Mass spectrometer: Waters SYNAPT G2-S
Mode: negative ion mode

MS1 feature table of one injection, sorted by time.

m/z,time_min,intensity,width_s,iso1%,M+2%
169.050,1.73,8.7e2,9,-,-
445.091,1.73,7.8e2,11,-,-
115.003,1.73,6.9e2,16,-,-
238.071,1.73,6.0e2,4,-,-
112.012,1.73,5.8e2,16,-,-
166.050,1.73,4.8e2,11,-,-
265.081,1.75,3.9e3,3,-,-
306.062,1.75,3.8e3,6,-,-
277.081,1.75,3.6e3,5,-,-
151.039,1.75,2.9e3,3,-,-
347.141,1.75,2.9e3,8,13,-
341.086,1.75,2.7e3,7,-,-
103.003,1.75,2.6e3,5,-,-
159.030,1.75,2.4e3,5,-,-
305.041,1.75,2.3e3,6,-,-
320.077,1.75,2.2e3,4,-,-
157.013,1.75,2.1e3,7,-,-
273.106,1.75,1.8e3,4,-,-
331.100,1.75,1.7e3,4,-,-
117.019,1.75,1.6e3,3,-,-
271.987,1.75,1.4e3,20,-,-
377.103,1.75,1.3e3,10,-,-
261.054,1.75,1.2e3,8,-,-
631.140,1.75,1.2e3,6,-,-
180.065,1.75,9.6e2,8,-,-
533.143,1.75,9.5e2,4,-,-
145.013,1.75,9.2e2,25,-,-
101.060,1.75,7.8e2,9,-,-
287.032,1.75,6.6e2,11,-,-
162.022,1.77,4.3e3,9,-,-
187.107,1.77,4.3e3,4,-,-
276.052,1.77,3.9e3,6,-,-
232.025,1.77,3.3e3,4,-,-
466.053,1.77,3.1e3,3,-,-
345.078,1.77,2.7e3,7,-,-
563.151,1.77,2.6e3,5,-,-
260.021,1.77,2.2e3,10,-,-
218.011,1.77,1.7e3,7,-,-
198.076,1.77,1.5e3,8,-,-
363.034,1.77,1.2e3,4,-,-
258.006,1.77,1.2e3,5,-,-
262.037,1.77,1.0e3,7,-,-
265.001,1.77,1.0e3,9,-,-
393.044,1.77,9.8e2,6,-,-
195.030,1.77,9.2e2,10,-,-
321.115,1.77,5.0e2,9,-,-
178.983,1.79,4.4e3,4,-,-
290.031,1.79,3.7e3,3,-,-
194.044,1.79,3.0e3,10,-,-
143.034,1.79,2.7e3,4,-,-
359.057,1.79,2.6e3,8,-,-
175.060,1.79,2.3e3,5,-,-
383.100,1.79,2.2e3,4,-,-
150.055,1.79,2.2e3,6,-,-
225.038,1.79,1.7e3,3,-,-
323.132,1.79,1.5e3,5,-,-
429.099,1.79,1.3e3,10,-,-
292.083,1.79,1.3e3,11,-,-
341.142,1.79,1.2e3,7,-,-
273.143,1.79,1.2e3,4,-,-
293.031,1.79,1.0e3,9,-,-
200.091,1.79,9.9e2,12,-,-
349.110,1.79,8.9e2,6,-,-
437.034,1.79,8.5e2,7,-,-
466.091,1.79,5.9e2,5,-,-
431.114,1.79,5.2e2,8,-,-
172.060,1.80,3.2e3,4,-,-
409.076,1.80,3.1e3,4,-,-
165.054,1.80,2.9e3,3,-,-
329.082,1.80,2.8e3,6,-,-
359.094,1.80,2.5e3,7,-,-
330.082,1.80,2.4e3,5,-,-
343.099,1.80,2.4e3,5,-,-
287.074,1.80,2.3e3,3,-,-
403.118,1.80,2.2e3,5,-,-
253.117,1.80,2.2e3,3,-,-
266.068,1.80,2.1e3,4,-,-
147.011,1.80,1.8e3,5,-,-
227.055,1.80,1.8e3,7,-,-
236.057,1.80,1.8e3,4,-,-
487.148,1.80,1.6e3,3,-,-
314.132,1.80,1.1e3,9,-,-
305.084,1.80,1.0e3,6,-,-
291.105,1.80,9.1e2,5,-,-
127.039,1.80,8.5e2,8,-,-
211.060,1.80,8.4e2,14,-,-
387.088,1.80,7.8e2,14,-,-
342.127,1.80,7.2e2,5,-,-
109.029,1.82,4.0e3,5,-,-
328.064,1.82,3.9e3,9,-,-
379.063,1.82,3.4e3,4,-,-
373.073,1.82,3.0e3,6,-,-
124.040,1.82,3.0e3,6,-,-
323.034,1.82,2.2e3,5,-,-
301.137,1.82,1.8e3,6,-,-
270.107,1.82,1.7e3,5,-,-
333.025,1.82,1.5e3,7,-,-
347.089,1.82,1.1e3,8,-,-
273.095,1.82,8.3e2,8,-,-
443.114,1.82,8.0e2,6,-,-
311.080,1.82,5.2e2,6,-,-
274.984,1.82,5.0e2,10,-,-
416.113,1.82,4.9e2,4,-,-
451.105,1.82,4.0e2,6,-,-
262.984,1.84,4.4e3,6,-,-
313.053,1.84,4.1e3,6,-,-
200.001,1.84,4.0e3,4,-,-
227.995,1.84,3.5e3,10,-,-
193.034,1.84,3.4e3,6,-,-
275.111,1.84,3.4e3,9,-,-
371.092,1.84,3.0e3,5,-,-
131.034,1.84,2.9e3,6,-,-
389.067,1.84,2.3e3,10,-,-
322.093,1.84,2.1e3,6,-,-
277.117,1.84,2.1e3,6,-,-
226.070,1.84,2.0e3,4,-,-
244.080,1.84,1.9e3,9,-,-
264.089,1.84,1.8e3,10,-,-
337.050,1.84,1.8e3,4,-,-
461.123,1.84,1.7e3,6,-,-
240.049,1.84,1.7e3,7,-,-
275.068,1.84,1.5e3,10,-,-
366.078,1.84,1.1e3,7,-,-
437.070,1.84,1.0e3,7,-,-
419.023,1.84,9.9e2,6,-,-
393.136,1.84,6.7e2,8,-,-
344.096,1.84,6.4e2,11,-,-
245.011,1.87,3.8e3,6,-,-
291.015,1.87,2.8e3,7,-,-
272.021,1.87,1.2e3,7,-,-
366.118,1.87,9.8e2,5,-,-
395.024,1.88,4.0e3,6,-,-
266.065,1.88,3.7e3,3,-,-
332.041,1.88,2.4e3,7,-,-
214.964,1.88,2.3e3,4,-,-
283.984,1.88,1.9e3,5,-,-
303.015,1.90,1.9e3,4,-,-
278.068,1.90,1.7e3,9,-,-
149.023,1.90,1.1e3,4,-,-
252.977,1.90,6.2e2,6,-,-
270.005,1.92,4.2e3,4,-,-
216.086,1.92,2.4e3,4,-,-
243.133,1.92,1.8e3,7,-,-
608.164,1.92,1.4e3,3,-,-
347.131,1.92,1.1e3,3,-,-
321.062,1.92,1.0e3,8,-,-
294.098,1.92,7.1e2,12,-,-
152.034,1.93,4.3e3,6,-,-
275.021,1.93,3.2e3,4,-,-
284.122,1.93,2.3e3,5,-,-
124.040,1.93,2.0e3,4,-,-
280.083,1.93,1.6e3,4,-,-
108.045,1.93,6.7e2,10,-,-
639.107,1.93,5.1e2,16,-,-
162.055,1.95,3.0e3,4,-,-
206.046,1.95,2.8e3,9,-,-
421.039,1.95,1.8e3,6,-,-
682.106,1.95,1.8e3,5,-,-
293.075,1.95,1.7e3,3,-,-
227.102,1.95,1.6e3,18,-,-
281.079,1.95,8.7e2,5,-,-
190.050,1.95,4.8e2,4,-,-
609.137,1.97,2.7e3,5,-,-
284.023,1.97,2.3e3,5,-,-
234.077,1.97,2.2e3,5,-,-
471.155,1.97,1.7e3,3,-,-
309.008,1.97,1.4e3,6,-,-
193.034,1.99,2.9e3,6,-,-
419.187,1.99,2.6e3,5,-,-
333.116,1.99,2.2e3,4,-,-
215.000,1.99,2.0e3,4,-,-
165.019,1.99,1.5e3,7,-,-
327.069,1.99,1.4e3,4,-,-
389.141,1.99,9.2e2,4,-,-
302.066,1.99,7.2e2,3,-,-
301.001,1.99,6.5e2,7,-,-
393.127,1.99,2.7e2,9,-,-
335.131,2.00,3.6e3,7,-,-
509.032,2.00,3.2e3,6,-,-
244.974,2.00,2.8e3,3,-,-
248.057,2.00,2.8e3,4,-,-
277.000,2.00,2.5e3,5,-,-
403.192,2.00,2.3e3,4,-,-
429.098,2.00,2.3e3,5,-,-
197.045,2.00,2.0e3,6,-,-
128.035,2.00,1.9e3,6,-,-
228.086,2.00,1.8e3,8,-,-
209.029,2.00,1.4e3,8,-,-
215.091,2.00,8.0e2,22,-,-
143.070,2.00,7.2e2,7,-,-
348.109,2.00,6.9e2,12,-,-
297.142,2.00,6.0e2,6,-,-
375.125,2.00,4.5e2,10,-,-
347.041,2.00,3.2e2,13,-,-
215.995,2.02,4.2e3,5,-,-
191.018,2.02,2.9e3,10,-,-
417.171,2.02,2.7e3,9,23,-
162.022,2.02,2.7e3,6,-,-
200.985,2.02,2.0e3,6,-,-
121.029,2.02,1.6e3,4,-,-
413.138,2.02,1.5e3,7,-,-
150.055,2.02,1.5e3,8,-,-
377.141,2.02,1.3e3,7,-,-
463.082,2.02,1.2e3,7,-,-
233.101,2.02,1.2e3,7,-,-
337.147,2.02,1.2e3,8,-,-
136.040,2.02,9.8e2,5,-,-
288.052,2.02,9.5e2,9,-,-
253.046,2.02,8.6e2,5,-,-
361.147,2.02,7.2e2,8,-,-
111.008,2.02,6.6e2,7,-,-
304.083,2.02,5.2e2,6,-,-
147.029,2.02,4.9e2,12,-,-
389.177,2.05,3.6e3,7,-,-
178.983,2.05,3.2e3,5,-,-
457.176,2.05,2.9e3,6,-,-
415.155,2.05,2.7e3,8,-,-
199.005,2.05,2.5e3,4,-,-
252.086,2.05,2.3e3,5,-,-
509.160,2.05,2.0e3,7,-,-
287.020,2.05,1.1e3,7,-,-
231.085,2.05,8.6e2,6,-,-
375.081,2.05,8.2e2,4,-,-
321.080,2.05,7.6e2,5,-,-
161.023,2.05,6.0e2,5,-,-
607.116,2.05,6.0e2,8,-,-
220.063,2.05,5.5e2,6,-,-
257.102,2.05,4.8e2,15,-,-
350.124,2.07,4.4e3,5,-,-
229.016,2.07,4.4e3,5,-,-
149.060,2.07,4.2e3,8,-,-
497.069,2.07,3.3e3,3,-,-
148.043,2.07,3.0e3,3,-,-
365.141,2.07,2.7e3,3,-,-
289.000,2.07,1.9e3,8,-,-
325.091,2.07,1.5e3,5,-,-
209.044,2.07,1.4e3,5,-,-
631.172,2.07,1.1e3,4,-,-
103.003,2.07,7.7e2,6,-,-
296.057,2.07,3.8e2,10,-,-
233.976,2.07,3.1e2,9,-,-
356.095,2.08,3.0e3,3,-,-
195.065,2.08,2.8e3,4,-,-
256.974,2.08,2.8e3,4,-,-
133.029,2.08,2.4e3,4,-,-
232.991,2.08,2.0e3,4,-,-
623.115,2.08,1.5e3,5,-,-
211.059,2.08,1.4e3,4,-,-
253.070,2.08,1.4e3,7,-,-
290.068,2.08,1.4e3,3,-,-
290.031,2.08,1.1e3,9,-,-
345.112,2.08,6.4e2,7,-,-
213.075,2.08,4.8e2,6,-,-
378.155,2.08,3.0e2,8,-,-
609.136,2.10,3.2e3,5,-,-
540.110,2.10,2.0e3,4,-,-
258.133,2.10,1.1e3,5,-,-
511.047,2.10,9.8e2,12,-,-
440.987,2.10,9.6e2,4,-,-
336.109,2.10,8.6e2,3,-,-
218.012,2.10,5.3e2,8,-,-
401.050,2.10,4.8e2,5,-,-
682.143,2.10,4.5e2,5,-,-
334.093,2.10,4.2e2,12,-,-
317.031,2.12,2.1e3,5,-,-
587.099,2.12,1.9e3,5,-,-
157.050,2.12,1.9e3,4,-,-
277.000,2.12,1.4e3,4,-,-
131.071,2.12,1.0e3,3,-,-
169.013,2.12,3.6e2,7,-,-
153.019,2.13,4.3e3,4,-,-
245.563,2.13,3.5e3,7,-,-
167.034,2.13,3.1e3,8,-,-
1034.135,2.13,2.7e3,3,37,-
315.015,2.13,2.3e3,4,-,-
753.153,2.13,1.8e3,6,37,-
274.985,2.13,1.4e3,4,-,-
231.032,2.13,1.4e3,4,-,-
754.067,2.13,1.3e3,4,-,-
771.092,2.13,1.2e3,4,-,-
106.042,2.13,7.3e2,5,-,-
108.021,2.13,7.3e2,10,-,-
211.026,2.13,7.2e2,5,-,-
311.069,2.13,7.0e2,4,-,-
152.011,2.13,4.6e2,13,-,-
594.141,2.15,4.4e3,5,28,-
218.995,2.15,4.3e3,4,-,-
245.392,2.15,3.2e3,5,-,-
508.052,2.15,3.0e3,7,22,-
679.123,2.15,2.0e3,5,34,-
411.071,2.15,1.6e3,4,-,-
123.044,2.15,1.5e3,6,-,-
774.986,2.15,8.9e2,4,-,-
449.017,2.15,6.4e2,4,-,-
663.189,2.15,5.0e2,13,-,-
241.118,2.17,3.3e3,4,-,-
703.190,2.17,2.3e3,4,-,-
661.171,2.17,1.7e3,4,-,-
263.001,2.17,6.5e2,14,-,-
266.992,2.19,2.9e3,8,-,-
415.156,2.19,2.3e3,5,-,-
357.116,2.19,1.9e3,7,-,-
348.129,2.19,1.7e3,9,-,-
385.110,2.19,1.6e3,5,-,-
327.070,2.19,1.0e3,12,-,-
282.966,2.19,7.4e2,10,-,-
267.133,2.19,6.4e2,5,-,-
348.126,2.20,3.4e3,9,-,-
188.092,2.20,3.1e3,6,-,-
458.016,2.20,2.9e3,5,-,-
495.970,2.20,2.2e3,8,-,-
317.121,2.20,1.8e3,4,-,-
214.107,2.20,1.8e3,5,-,-
320.114,2.20,1.2e3,7,-,-
590.153,2.20,1.2e3,9,-,-
617.156,2.20,1.2e3,5,-,-
720.146,2.20,9.5e2,8,-,-
107.050,2.20,8.8e2,11,-,-
413.141,2.20,7.2e2,12,-,-
341.084,2.23,4.4e3,5,-,-
291.956,2.23,1.1e3,8,-,-
662.109,2.23,1.1e3,9,-,-
387.125,2.23,1.0e3,6,-,-
123.008,2.23,1.0e3,8,-,-
695.117,2.23,6.6e2,6,-,-
647.192,2.23,6.3e2,8,-,-
212.391,2.23,5.9e2,6,-,-
229.118,2.23,3.9e2,8,-,-
193.034,2.25,3.9e3,6,-,-
446.988,2.25,3.9e3,6,14,-
363.162,2.25,2.6e3,7,-,-
327.105,2.25,2.6e3,6,-,-
425.006,2.25,1.7e3,5,-,-
340.090,2.25,1.3e3,6,-,-
465.983,2.25,1.1e3,9,-,-
403.156,2.25,1.0e3,11,-,-
462.963,2.25,9.0e2,8,-,-
630.176,2.25,7.6e2,9,-,-
212.356,2.25,6.7e2,5,-,-
350.124,2.25,5.6e2,6,-,-
286.127,2.27,2.4e3,3,-,-
613.169,2.27,1.5e3,5,-,-
335.130,2.27,9.7e2,17,-,-
343.099,2.27,8.3e2,6,-,-
212.399,2.27,6.7e2,5,-,-
212.463,2.27,5.5e2,6,-,-
304.047,2.27,4.0e2,12,-,-
286.000,2.28,4.2e3,8,12,-
377.140,2.28,1.4e3,8,-,-
207.065,2.28,1.1e3,5,-,-
270.005,2.28,1.0e3,20,-,-
212.424,2.28,8.1e2,7,-,-
212.373,2.28,7.5e2,7,-,-
239.055,2.28,7.5e2,4,-,-
187.005,2.28,7.4e2,9,-,-
348.108,2.28,6.6e2,5,-,-
212.385,2.28,5.6e2,6,-,-
616.193,2.28,5.3e2,5,-,-
157.014,2.28,5.0e2,8,-,-
256.975,2.28,5.0e2,4,-,-
212.454,2.28,4.3e2,6,-,-
212.347,2.28,4.2e2,7,-,-
212.485,2.28,4.1e2,4,-,-
189.334,2.28,2.6e2,5,-,-
423.139,2.30,3.0e3,3,-,-
254.102,2.30,2.8e3,3,-,-
305.067,2.30,2.7e3,7,-,-
675.094,2.30,2.3e3,3,44,-
318.099,2.30,2.2e3,4,-,-
378.155,2.30,1.4e3,12,27,-
383.039,2.30,1.3e3,6,-,-
639.221,2.30,1.1e3,4,-,-
636.143,2.30,9.9e2,4,-,-
628.158,2.30,6.3e2,13,-,-
260.112,2.30,5.3e2,10,-,-
288.999,2.30,5.0e2,6,-,-
129.019,2.30,5.0e2,4,-,-
103.003,2.30,4.9e2,9,-,-
212.448,2.30,4.3e2,5,-,-
124.007,2.30,3.0e2,4,-,-
273.089,2.32,4.5e3,5,-,-
831.257,2.32,2.8e3,4,-,-
248.094,2.32,1.6e3,6,-,-
197.044,2.32,1.4e3,5,-,-
329.084,2.32,7.1e2,5,-,-
212.470,2.32,4.5e2,11,-,-
383.093,2.32,4.3e2,4,-,-
449.103,2.33,3.7e3,6,28,-
417.171,2.33,2.5e3,8,22,-
493.164,2.33,1.9e3,3,-,-
349.056,2.33,1.4e3,3,-,-
263.021,2.33,1.3e3,4,-,-
304.119,2.33,7.0e2,10,-,-
615.184,2.33,6.8e2,9,-,-
242.102,2.33,6.4e2,6,-,-
153.018,2.35,2.2e3,4,-,-
330.062,2.35,2.2e3,8,-,-
202.108,2.35,1.4e3,6,-,-
461.067,2.35,1.4e3,4,-,-
297.058,2.35,1.2e3,6,-,-
